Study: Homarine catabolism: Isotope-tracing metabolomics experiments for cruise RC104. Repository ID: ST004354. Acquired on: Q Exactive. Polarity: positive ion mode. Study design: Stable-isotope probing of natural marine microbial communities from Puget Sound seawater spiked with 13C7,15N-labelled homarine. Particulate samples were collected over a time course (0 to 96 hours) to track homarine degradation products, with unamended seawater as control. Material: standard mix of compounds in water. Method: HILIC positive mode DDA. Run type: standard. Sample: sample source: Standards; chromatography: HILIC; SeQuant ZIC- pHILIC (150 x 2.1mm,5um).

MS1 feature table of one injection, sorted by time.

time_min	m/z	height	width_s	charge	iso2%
18.89	115.0588	2.6e4	37	-	-
18.89	256.2632	8.8e3	37	-	-
18.89	642.8866	8.5e3	17	-	-
18.89	396.3942	7.7e3	21	-	-
18.91	123.0656	1.5e4	24	-	-
18.91	170.0681	1.3e4	12	-	-
18.91	191.1025	1.2e4	22	-	-
18.91	164.6113	1.2e4	34	-	-
18.91	497.9178	1.1e4	71	-	-
18.91	103.0869	1.0e4	31	-	-
18.91	187.1262	9.4e3	13	-	-
18.94	172.1523	1.2e4	84	-	-
18.94	140.0817	1.0e4	71	-	-
18.94	140.0167	9.7e3	39	-	-
18.94	152.1281	9.4e3	14	-	-
18.96	123.1122	1.6e4	54	-	-
18.96	173.1283	1.6e4	18	-	-
18.96	219.0472	1.0e4	14	-	-
18.96	141.0223	1.0e4	25	-	-
18.98	229.0720	1.1e4	6	-	-
18.98	358.2008	9.9e3	18	-	-
18.98	499.9508	8.2e3	31	-	-
18.98	390.9392	7.7e3	11	-	-
19.00	99.0920	1.4e4	36	-	-
19.00	210.0582	1.4e4	79	-	-
19.00	418.9515	1.2e4	40	-	-
19.00	109.0762	9.8e3	28	-	-
19.00	73.0784	8.5e3	18	-	-
19.03	128.0706	3.0e4	29	-	-
19.03	210.1086	2.0e4	22	-	-
19.03	96.0448	1.1e4	86	-	-
19.03	269.9735	8.9e3	10	-	-
19.05	285.9884	1.3e4	15	-	-
19.05	103.5512	1.3e4	53	-	-
19.05	66.0345	1.0e4	15	-	-
19.05	255.9620	7.9e3	15	-	-
19.07	115.0601	1.9e4	25	-	-
19.07	123.3942	1.6e4	16	-	-
19.07	251.1350	1.3e4	31	-	-
19.07	500.9476	8.2e3	21	-	-
